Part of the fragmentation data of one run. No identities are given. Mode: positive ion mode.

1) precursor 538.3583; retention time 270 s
**50-100%** 89.065 / 133.094
**15-50%** 102.074 / 124.088 / 177.123
**0-15%** 73.033 / 80.060 / 87.050 / 131.078 / 134.098 / 146.103 / 155.108 / 221.152 / 535.320

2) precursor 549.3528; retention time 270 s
**50-100%** 89.065 / 133.094 / 177.123
**15-50%** 144.086 / 221.152
**0-15%** 87.050 / 102.074 / 124.088 / 134.097 / 155.108 / 166.100 / 178.126 / 188.114 / 265.180

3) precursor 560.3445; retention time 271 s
**50-100%** 560.345
**0-15%** 89.065 / 133.094 / 144.086 / 166.100 / 177.123 / 188.115 / 221.151 / 557.336 / 557.836 / 558.338

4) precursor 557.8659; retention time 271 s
**50-100%** 89.065 / 133.094 / 177.123
**15-50%** 144.086 / 166.100 / 221.151
**0-15%** 131.078 / 134.098 / 178.125 / 180.113 / 188.114 / 210.129 / 265.182 / 287.164

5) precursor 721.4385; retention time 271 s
**50-100%** 721.436
**0-15%** 89.065 / 133.094 / 137.067 / 155.079 / 177.123 / 393.234 / 437.263 / 481.291 / 525.322 / 569.348 / 718.427 / 718.929 / 719.428

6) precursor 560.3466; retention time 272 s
**50-100%** 560.347
**0-15%** 89.065 / 102.074 / 124.089 / 133.095 / 144.086 / 166.100 / 177.124 / 188.115 / 221.152 / 557.337 / 557.839 / 558.335

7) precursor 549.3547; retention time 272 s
**50-100%** 89.065 / 133.095 / 177.123
**15-50%** 144.086
**0-15%** 87.050 / 102.074 / 124.090 / 134.098 / 166.100 / 178.127 / 180.114 / 188.114 / 221.154 / 391.220

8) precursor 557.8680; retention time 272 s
**50-100%** 89.066 / 133.094
**15-50%** 102.074 / 124.089 / 177.123
**0-15%** 73.034 / 80.060 / 87.050 / 134.098 / 144.086 / 146.103 / 155.109 / 166.100 / 221.152

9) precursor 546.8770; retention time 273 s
**50-100%** 89.066 / 133.094 / 177.123
**15-50%** 144.086 / 180.113
**0-15%** 90.069 / 102.074 / 166.101 / 188.117 / 209.092 / 221.152 / 349.209 / 481.296 / 545.320

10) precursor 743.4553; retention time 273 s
**50-100%** 743.453
**0-15%** 89.066 / 133.094 / 177.124 / 305.180 / 349.206 / 393.233 / 437.266 / 481.295 / 525.325 / 569.351 / 740.445 / 740.946 / 741.447

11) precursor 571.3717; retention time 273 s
**50-100%** 89.066 / 133.095 / 177.124
**15-50%** 144.087
**0-15%** 87.049 / 102.074 / 124.089 / 131.080 / 134.098 / 166.101 / 178.127 / 188.115 / 221.153 / 265.184

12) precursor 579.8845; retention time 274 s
**50-100%** 89.066 / 133.095 / 177.124
**15-50%** 144.086 / 166.101 / 221.153
**0-15%** 87.050 / 124.088 / 134.098 / 178.127 / 180.113 / 188.116 / 210.130 / 265.183

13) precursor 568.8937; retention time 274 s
**50-100%** 89.066 / 133.095 / 177.124
**15-50%** 144.087 / 166.101 / 221.153
**0-15%** 80.060 / 87.050 / 90.069 / 102.076 / 124.089 / 175.107 / 180.114 / 567.337

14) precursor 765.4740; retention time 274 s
**50-100%** 765.471
**0-15%** 89.066 / 133.094 / 177.125 / 305.179 / 349.208 / 393.238 / 437.268 / 481.297 / 525.326 / 569.355 / 762.461 / 762.966 / 763.464

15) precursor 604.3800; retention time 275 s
**50-100%** 604.380
**0-15%** 89.066 / 133.095 / 144.087 / 166.102 / 177.125 / 188.116 / 221.153 / 601.372 / 601.873 / 602.375

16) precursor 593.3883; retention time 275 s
**50-100%** 89.066 / 133.095 / 177.125
**15-50%** 144.087 / 166.102 / 221.154
**0-15%** 87.051 / 102.075 / 124.090 / 131.079 / 134.099 / 155.110 / 178.129 / 468.283

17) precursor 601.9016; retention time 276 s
**50-100%** 89.066 / 133.096 / 177.125
**15-50%** 144.087 / 166.102 / 188.117 / 221.154
**0-15%** 87.049 / 131.079 / 134.099 / 155.109 / 180.113 / 210.129 / 265.184

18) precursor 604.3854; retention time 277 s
**50-100%** 604.381
**15-50%** 89.067 / 133.095
**0-15%** 73.034 / 87.050 / 102.075 / 124.090 / 144.088 / 146.104 / 155.110 / 177.125 / 221.154 / 601.373 / 601.876

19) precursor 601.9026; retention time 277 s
**50-100%** 89.066 / 133.096
**15-50%** 102.075 / 124.090 / 177.125
**0-15%** 73.035 / 80.061 / 87.051 / 134.097 / 144.087 / 146.104 / 155.111 / 180.116 / 221.154

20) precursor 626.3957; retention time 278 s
**50-100%** 626.396
**0-15%** 89.066 / 133.095 / 144.087 / 166.102 / 177.125 / 221.153 / 468.286 / 593.378 / 623.079 / 623.387 / 623.890 / 624.080 / 624.388

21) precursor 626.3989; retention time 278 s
**50-100%** 626.398
**0-15%** 89.067 / 133.096 / 144.088 / 166.102 / 177.126 / 221.156 / 468.287 / 593.378 / 623.081 / 623.391 / 623.894 / 624.083 / 624.392

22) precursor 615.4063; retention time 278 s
**50-100%** 89.067 / 133.096 / 177.125
**15-50%** 144.088 / 221.156
**0-15%** 87.051 / 90.070 / 102.076 / 124.091 / 166.103 / 175.111 / 188.119 / 595.378 / 613.394

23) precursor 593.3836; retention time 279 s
**50-100%** 343.193 / 344.200
**15-50%** 345.204 / 468.286 / 469.293 / 593.380
**0-15%** 89.066 / 133.096 / 285.184 / 346.207 / 470.300 / 471.304 / 591.364 / 591.699

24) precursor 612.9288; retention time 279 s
**50-100%** 89.067 / 133.096
**15-50%** 144.087 / 177.127 / 188.116 / 591.367 / 593.381
**0-15%** 102.077 / 124.090 / 166.103 / 180.117 / 221.155 / 591.699 / 611.380

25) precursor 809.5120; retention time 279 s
**50-100%** 809.507
**15-50%** 89.067 / 133.096 / 177.125
**0-15%** 87.051 / 155.081 / 221.155 / 349.214 / 393.237 / 481.295 / 525.333 / 806.498 / 807.000 / 807.501

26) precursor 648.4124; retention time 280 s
**50-100%** 648.414
**0-15%** 89.067 / 133.096 / 134.099 / 144.088 / 166.103 / 177.126 / 180.116 / 188.118 / 210.134 / 221.155 / 645.401 / 645.906 / 646.399

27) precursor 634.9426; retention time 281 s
**50-100%** 89.067 / 133.096
**15-50%** 144.087 / 177.126 / 180.116 / 401.171 / 508.246 / 633.348
**0-15%** 131.082 / 166.102 / 221.155 / 383.159 / 509.246 / 514.268

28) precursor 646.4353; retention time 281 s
**50-100%** 89.067 / 133.096
**15-50%** 102.075 / 124.090 / 177.126
**0-15%** 87.051 / 131.080 / 134.100 / 144.088 / 146.104 / 155.111 / 166.104 / 175.110 / 221.156

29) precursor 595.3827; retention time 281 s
**50-100%** 345.200 / 470.292 / 595.382
**15-50%** 346.204 / 471.295
**0-15%** 126.098 / 166.095 / 180.112 / 303.188 / 343.185 / 344.193 / 347.206 / 472.298 / 593.366

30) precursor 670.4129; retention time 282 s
**50-100%** 670.413
**0-15%** 89.064 / 133.093 / 144.085 / 166.098 / 177.122 / 180.113 / 188.114 / 210.128 / 221.151 / 569.346 / 667.404 / 667.906 / 668.405

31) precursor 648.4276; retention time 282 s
**50-100%** 89.065 / 133.093
**15-50%** 102.073 / 124.088 / 155.108 / 177.121
**0-15%** 73.033 / 80.060 / 87.049 / 134.098 / 144.084 / 146.101 / 221.148 / 645.393

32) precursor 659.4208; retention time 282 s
**50-100%** 133.093 / 177.122
**15-50%** 89.064 / 144.085 / 166.099 / 221.150
**0-15%** 87.049 / 90.069 / 131.078 / 155.105 / 180.109 / 188.113 / 656.384 / 657.399

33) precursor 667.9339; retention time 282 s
**50-100%** 89.065 / 133.093 / 177.122
**15-50%** 144.084 / 166.099 / 180.111 / 221.149
**0-15%** 87.049 / 102.073 / 124.086 / 134.095 / 155.108 / 175.103 / 188.114

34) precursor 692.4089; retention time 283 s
**50-100%** 692.409
**0-15%** 89.062 / 133.090 / 144.081 / 166.094 / 177.117 / 180.106 / 188.108 / 221.146 / 243.126 / 689.398 / 689.907 / 690.399 / 690.902

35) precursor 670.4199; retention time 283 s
**50-100%** 89.063 / 133.089
**15-50%** 102.071 / 124.084 / 155.103 / 177.117
**0-15%** 73.031 / 80.058 / 87.046 / 131.074 / 146.097 / 166.094 / 180.106 / 209.082

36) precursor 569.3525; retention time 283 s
**50-100%** 89.063 / 133.090
**15-50%** 87.046 / 137.063 / 177.117 / 180.105 / 267.126 / 281.137 / 481.273 / 525.303 / 567.342
**0-15%** 113.063 / 166.092 / 295.163

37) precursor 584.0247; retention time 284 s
**50-100%** 89.063 / 133.090
**15-50%** 177.118
**0-15%** 87.047 / 99.047 / 111.049 / 113.063 / 134.094 / 137.063 / 155.075 / 437.253 / 481.274 / 525.312 / 569.330

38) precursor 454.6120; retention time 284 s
**50-100%** 89.062 / 133.089
**15-50%** 73.030 / 144.081 / 177.117 / 180.106 / 181.088 / 209.085 / 251.091 / 267.128 / 293.194 / 437.248
**0-15%** 123.045 / 221.144

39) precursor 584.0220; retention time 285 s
**50-100%** 89.061 / 133.089
**15-50%** 123.044 / 177.115
**0-15%** 87.046 / 111.046 / 113.062 / 137.062 / 180.104 / 209.081 / 267.122 / 525.297 / 581.376 / 582.334

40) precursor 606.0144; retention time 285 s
**50-100%** 89.061 / 133.088 / 180.106 / 481.271 / 525.299 / 569.329 / 603.998 / 604.333
**15-50%** 177.116 / 301.161 / 303.174 / 349.189 / 393.219 / 437.243

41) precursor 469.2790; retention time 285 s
**50-100%** 345.152
**15-50%** 89.061 / 133.088 / 177.116 / 180.105
**0-15%** 102.070 / 124.083 / 144.080 / 166.090 / 209.082 / 346.154 / 349.191 / 437.249 / 467.254

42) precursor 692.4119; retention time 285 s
**50-100%** 133.087
**15-50%** 87.047 / 89.061 / 102.069 / 124.083 / 177.115 / 180.105
**0-15%** 120.083 / 134.093 / 144.077 / 155.102 / 179.071 / 223.099 / 689.380

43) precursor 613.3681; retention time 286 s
**50-100%** 89.061 / 133.087
**15-50%** 87.046 / 111.046 / 137.060 / 177.115 / 180.105 / 481.266 / 525.294 / 569.324
**0-15%** 91.049 / 209.081 / 303.175 / 437.244

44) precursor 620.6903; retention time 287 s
**50-100%** 540.014
**15-50%** 89.061 / 133.087 / 393.977 / 455.995 / 476.002 / 477.997 / 525.295 / 558.025 / 569.322
**0-15%** 331.957 / 481.268 / 541.017 / 613.351

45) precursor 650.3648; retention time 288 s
**50-100%** 650.362
**15-50%** 89.061 / 133.088 / 481.263 / 525.298 / 569.322 / 648.021 / 648.355 / 648.687
**0-15%** 177.113 / 331.174 / 437.239 / 613.348 / 614.353

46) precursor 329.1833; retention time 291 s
**50-100%** 329.185
**0-15%** 95.048 / 107.085 / 109.066 / 123.043 / 123.081 / 123.113 / 148.072 / 169.085 / 189.127 / 197.078 / 204.102 / 206.113 / 255.118

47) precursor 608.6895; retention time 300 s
**50-100%** 180.099
**15-50%** 303.165
**0-15%** 89.059 / 123.039 / 124.077 / 133.084 / 137.057 / 177.108 / 181.103 / 197.071 / 261.108 / 304.165 / 369.182 / 606.266

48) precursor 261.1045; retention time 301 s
**50-100%** 261.105
**15-50%** 97.064
**0-15%** 81.067 / 105.033 / 105.068 / 123.077 / 131.000 / 145.100 / 149.010 / 205.089

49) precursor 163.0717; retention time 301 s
**50-100%** 105.032
**15-50%** 77.036
**0-15%** 78.040 / 95.048 / 105.067 / 106.034

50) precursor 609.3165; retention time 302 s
**50-100%** 180.098
**15-50%** 303.164
**0-15%** 123.038 / 124.073 / 137.056 / 164.067 / 181.101 / 182.078 / 287.133 / 304.170 / 317.143 / 361.171 / 393.203 / 484.234

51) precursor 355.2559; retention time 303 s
**50-100%** 180.098 / 355.257
**15-50%** 105.069 / 107.083 / 123.076 / 131.083 / 133.098 / 135.114 / 145.097 / 147.113 / 159.114 / 161.130 / 173.128 / 209.072

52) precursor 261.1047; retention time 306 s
**50-100%** 261.104
**0-15%** 67.051 / 112.987 / 121.098 / 123.079 / 130.999 / 139.001 / 149.010 / 153.020 / 157.095 / 173.129 / 179.036 / 197.008 / 215.014

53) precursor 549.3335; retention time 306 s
**50-100%** 300.177
**15-50%** 299.170 / 301.180 / 425.258 / 549.333
**0-15%** 227.150 / 261.105 / 285.156 / 302.185 / 309.163 / 424.251 / 426.264 / 427.267

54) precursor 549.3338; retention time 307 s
**50-100%** 300.178
**15-50%** 299.170 / 301.181 / 425.259 / 549.333
**0-15%** 123.038 / 227.149 / 261.104 / 285.156 / 302.182 / 424.252 / 426.264

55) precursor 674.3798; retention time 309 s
**50-100%** 257.124
**15-50%** 258.126 / 674.378
**0-15%** 123.039 / 180.099 / 181.080 / 197.075 / 209.076 / 211.093 / 267.113 / 382.204 / 383.203 / 385.175 / 549.301

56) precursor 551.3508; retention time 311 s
**50-100%** 301.186 / 426.268 / 551.350
**15-50%** 300.178 / 427.272
**0-15%** 126.088 / 166.083 / 180.098 / 299.171 / 302.189 / 303.193 / 425.260 / 428.273 / 549.335

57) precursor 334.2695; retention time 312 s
**50-100%** 91.053 / 242.208 / 334.269
**0-15%** 81.069 / 92.057 / 97.065 / 119.084 / 121.098 / 123.076 / 224.196 / 243.211 / 244.213 / 277.136

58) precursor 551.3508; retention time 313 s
**50-100%** 301.187 / 426.272 / 551.351
**15-50%** 123.040 / 180.096 / 300.178 / 302.190 / 427.270 / 549.328
**0-15%** 137.055 / 197.075 / 251.122 / 295.146 / 299.170

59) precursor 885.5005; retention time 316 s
**50-100%** 885.502
**15-50%** 468.245 / 593.328
**0-15%** 180.101 / 343.160 / 456.246 / 469.246 / 581.328 / 591.312 / 594.328 / 595.337 / 760.422 / 761.425 / 883.488

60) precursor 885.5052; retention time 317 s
**50-100%** 468.246 / 593.330 / 885.506
**15-50%** 343.163 / 469.249 / 594.333 / 760.424
**0-15%** 180.100 / 344.168 / 456.243 / 581.332 / 582.336 / 761.424 / 883.492

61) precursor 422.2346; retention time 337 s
**50-100%** 130.062
**15-50%** 168.098 / 180.097
**0-15%** 108.078 / 126.089 / 131.065 / 150.087 / 169.101 / 181.102 / 209.072 / 237.103 / 275.172 / 293.181 / 295.134

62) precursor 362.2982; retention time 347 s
**50-100%** 91.052 / 270.237 / 362.298
**15-50%** 271.241
**0-15%** 81.067 / 92.056 / 97.064 / 123.037 / 123.078 / 137.054 / 139.003 / 157.013 / 193.078 / 203.064

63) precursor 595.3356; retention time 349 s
**50-100%** 180.098
**15-50%** 303.164
**0-15%** 97.062 / 123.039 / 123.077 / 124.074 / 181.100 / 193.077 / 197.075 / 237.106 / 304.168 / 305.178 / 470.257 / 595.338

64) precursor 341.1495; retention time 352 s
**50-100%** 180.098
**15-50%** 95.082 / 206.044 / 209.074 / 224.054 / 242.064
**0-15%** 109.061 / 109.097 / 111.042 / 123.076 / 133.100 / 181.083 / 331.126 / 339.168

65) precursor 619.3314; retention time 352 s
**50-100%** 202.079 / 315.161
**15-50%** 148.070 / 316.166 / 327.161 / 539.995 / 619.334
**0-15%** 203.083 / 393.961 / 413.965 / 455.979 / 475.983 / 477.981 / 558.004

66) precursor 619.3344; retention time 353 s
**50-100%** 202.079 / 315.161 / 539.996
**15-50%** 316.165 / 327.161 / 393.963 / 477.981 / 558.009 / 619.336
**0-15%** 148.070 / 180.099 / 415.963 / 455.976 / 475.983

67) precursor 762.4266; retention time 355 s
**50-100%** 180.098 / 470.256
**15-50%** 345.174 / 471.259
**0-15%** 123.039 / 137.054 / 181.102 / 195.097 / 197.073 / 251.120 / 255.115 / 295.145 / 297.134 / 305.175

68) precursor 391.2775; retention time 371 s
**50-100%** 147.114 / 325.246
**15-50%** 133.099 / 145.098 / 159.114 / 161.129 / 199.143 / 211.144 / 213.159 / 307.236 / 309.252 / 353.240 / 355.257 / 371.251

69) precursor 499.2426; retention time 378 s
**50-100%** 203.175
**15-50%** 123.040 / 137.056 / 163.146 / 173.129 / 175.144 / 177.085 / 181.080 / 187.143 / 189.160 / 195.096 / 411.322 / 439.313 / 457.321

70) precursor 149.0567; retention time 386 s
**50-100%** 105.031
**15-50%** 77.037 / 95.047
**0-15%** 106.036 / 124.013 / 149.057

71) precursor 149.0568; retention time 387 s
**50-100%** 105.032
**15-50%** 77.037 / 95.048
**0-15%** 78.041 / 81.033 / 106.035 / 149.056

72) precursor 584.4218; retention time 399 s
**50-100%** 144.062
**15-50%** 111.079 / 123.040 / 126.052 / 137.056 / 165.088 / 181.080 / 193.080 / 237.106 / 251.117 / 255.116 / 267.116 / 295.145 / 311.143

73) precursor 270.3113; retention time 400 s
**50-100%** 270.311
**15-50%** 186.218
**0-15%** 81.073 / 97.063 / 100.110 / 102.126 / 107.084 / 109.062 / 111.040 / 114.125 / 123.079 / 137.094 / 184.204 / 187.223

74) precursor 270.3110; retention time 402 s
**50-100%** 270.311
**15-50%** 186.218
**0-15%** 85.100 / 91.054 / 102.127 / 109.097 / 119.083 / 121.100 / 123.077 / 133.098 / 157.015 / 179.104 / 184.202 / 187.222

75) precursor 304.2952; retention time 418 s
**50-100%** 91.053 / 212.233 / 304.295
**0-15%** 92.057 / 97.063 / 119.082 / 123.077 / 123.114 / 137.095 / 139.109 / 157.014 / 169.084 / 213.236 / 247.088

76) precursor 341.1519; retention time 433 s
**50-100%** 105.032 / 163.073
**15-50%** 209.075
**0-15%** 97.064 / 106.036 / 109.101 / 121.059 / 123.040 / 123.078 / 139.073 / 151.072 / 181.080 / 183.058 / 341.150

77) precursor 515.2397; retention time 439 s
**50-100%** 123.041 / 137.056 / 181.082 / 197.075 / 209.076 / 237.107 / 255.117 / 267.116
**15-50%** 163.074 / 195.097 / 223.090 / 269.134 / 271.115 / 512.315

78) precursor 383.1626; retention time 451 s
**50-100%** 97.065 / 123.040 / 123.077 / 137.059 / 181.081 / 183.061 / 197.076 / 209.077 / 237.108 / 255.113 / 381.185
**15-50%** 109.064 / 121.061 / 137.095

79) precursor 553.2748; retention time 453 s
**50-100%** 553.279
**15-50%** 123.040
**0-15%** 137.056 / 179.065 / 181.083 / 195.096 / 209.074 / 251.123 / 255.121 / 295.114 / 295.150 / 309.129 / 509.247 / 551.349

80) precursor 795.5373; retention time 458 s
**50-100%** 795.537
**0-15%** 123.040 / 123.077 / 137.056 / 197.078 / 209.075 / 211.089 / 223.092 / 237.106 / 253.102 / 255.118 / 267.116 / 403.185 / 415.190

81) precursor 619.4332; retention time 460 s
**50-100%** 619.433
**0-15%** 123.040 / 197.076 / 329.155 / 331.950 / 351.956 / 393.966 / 413.974 / 415.968 / 455.981 / 475.988 / 477.984 / 540.001 / 558.012

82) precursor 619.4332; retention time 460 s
**50-100%** 619.433
**0-15%** 123.040 / 137.055 / 181.083 / 331.951 / 393.965 / 413.971 / 415.971 / 455.982 / 475.988 / 477.983 / 540.001 / 541.004 / 558.013

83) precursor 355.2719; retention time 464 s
**50-100%** 95.084 / 109.100 / 119.083 / 121.100 / 133.099 / 135.115 / 145.100 / 147.116 / 149.129 / 159.112 / 201.162 / 209.074 / 215.175
**15-50%** 107.084

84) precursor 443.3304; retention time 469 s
**50-100%** 443.330
**15-50%** 165.089
**0-15%** 97.064 / 107.083 / 109.099 / 123.040 / 123.079 / 137.095 / 166.093 / 179.102 / 193.082 / 209.074 / 237.106 / 255.118

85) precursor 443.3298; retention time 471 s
**50-100%** 443.329
**15-50%** 165.089
**0-15%** 119.085 / 123.040 / 123.078 / 123.115 / 137.094 / 166.093 / 181.081 / 195.096 / 197.076 / 209.075 / 237.110 / 255.117

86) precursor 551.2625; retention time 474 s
**50-100%** 551.262
**15-50%** 123.040 / 523.266
**0-15%** 97.065 / 123.079 / 179.065 / 181.081 / 193.080 / 197.076 / 223.093 / 251.123 / 253.100 / 295.149 / 524.267

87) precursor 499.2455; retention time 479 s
**50-100%** 123.041 / 181.083 / 209.076 / 237.108
**15-50%** 121.061 / 123.078 / 137.053 / 183.059 / 195.097 / 197.076 / 211.093 / 235.130 / 255.118 / 497.271

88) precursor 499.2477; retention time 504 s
**50-100%** 123.040 / 181.082 / 497.275
**15-50%** 177.087 / 195.098 / 197.075 / 209.077 / 223.093 / 237.107 / 251.123 / 253.100 / 255.121 / 267.119 / 295.149

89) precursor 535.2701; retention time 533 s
**50-100%** 535.270
**0-15%** 97.066 / 123.041 / 123.079 / 137.058 / 181.083 / 197.077 / 255.118 / 435.255 / 447.217 / 507.277 / 508.277 / 533.270 / 533.409

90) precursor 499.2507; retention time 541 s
**50-100%** 123.042 / 181.082
**15-50%** 123.080 / 137.057 / 183.061 / 195.098 / 197.079 / 209.077 / 223.093 / 235.132 / 237.109 / 251.121 / 255.119 / 295.150

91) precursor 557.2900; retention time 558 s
**50-100%** 123.042 / 123.080 / 137.057 / 181.083 / 195.098
**15-50%** 179.068 / 197.078 / 209.078 / 223.093 / 237.107 / 295.151 / 311.146 / 313.161 / 329.155

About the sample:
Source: Homo sapiens
Mass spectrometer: maXis
Sample: extract: 90% ethanol, resuspended in 50% methanol; material: feces (swab extract); method: C18 RP-UHPLC, positive ESI, Bruker maXis Impact HD
Project: feeding study
Keywords: human, fecal, swab wash test
Repository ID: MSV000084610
